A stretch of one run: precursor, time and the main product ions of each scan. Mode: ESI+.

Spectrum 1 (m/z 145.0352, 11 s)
56.9653 3
72.0810 3
84.9598 100
97.0076 4
99.0441 4
102.9703 27
120.9808 14
121.9662 5
122.0192 67
128.1069 3

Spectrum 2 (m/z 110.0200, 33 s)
56.9652 6
72.9373 3
77.9989 4
79.0180 10
86.0064 2
87.0041 100
88.0042 4
88.0232 8
96.0093 13
97.0094 3

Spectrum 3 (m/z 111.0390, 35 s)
56.9652 26
70.0128 6
77.9988 4
79.0180 44
83.0494 3
87.0041 100
88.0043 12
88.0231 33
96.0092 13
97.0095 10

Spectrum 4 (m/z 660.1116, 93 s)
92.8834 2
238.0387 11
256.0494 9
264.0176 78
282.0280 100
283.0320 4
453.0600 87
454.0621 10
471.0690 3
507.4108 2

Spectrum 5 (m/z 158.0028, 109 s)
55.9348 26
90.9476 6
97.0076 38
106.9919 38
125.0025 100
125.9609 8
128.9506 28
135.9452 14
146.9612 24
153.9559 12

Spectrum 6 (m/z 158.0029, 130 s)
55.9349 24
97.0076 37
106.9919 36
114.9714 5
125.0025 100
125.9610 7
128.9507 24
135.9452 11
146.9613 20
153.9559 10

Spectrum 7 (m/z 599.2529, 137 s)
70.0654 23
86.0963 9
120.0806 8
129.1020 9
136.0754 22
183.0615 10
316.8581 7
403.1577 10
490.4770 7
599.2522 100

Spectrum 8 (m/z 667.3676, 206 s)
178.0840 5
190.0839 13
202.0835 3
327.1678 35
328.1717 3
345.1788 100
346.1820 9

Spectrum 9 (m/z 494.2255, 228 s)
146.0574 5
147.0652 8
184.0725 6
202.0837 100
203.0873 6
313.1521 6
325.1513 10
369.1426 6
475.3598 9
494.2256 85

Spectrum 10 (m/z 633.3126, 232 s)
180.1018 25
267.1336 10
291.0972 8
297.1440 15
323.1224 11
341.1345 100
342.1374 7
383.1276 45
401.1389 26
508.2127 20

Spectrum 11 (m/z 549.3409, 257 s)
136.1122 4
166.0863 4
180.1022 5
299.1746 43
300.1823 100
301.1895 47
424.2596 25
425.2655 10
426.2748 17
549.3402 50

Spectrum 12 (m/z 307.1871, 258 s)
55.0546 1
83.0855 2
126.0910 4
127.0941 2
138.0909 1
164.0710 4
180.1019 28
181.1054 34
182.1051 4
307.1870 100

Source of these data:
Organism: Homo sapiens
Mass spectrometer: Q Exactive
Material: stool
Treatment: stored dry (no buffer)
Method: C18 RP UHPLC positive, Q Exactive
Study: Neurogerm Core buffer-stored samples.
Keywords: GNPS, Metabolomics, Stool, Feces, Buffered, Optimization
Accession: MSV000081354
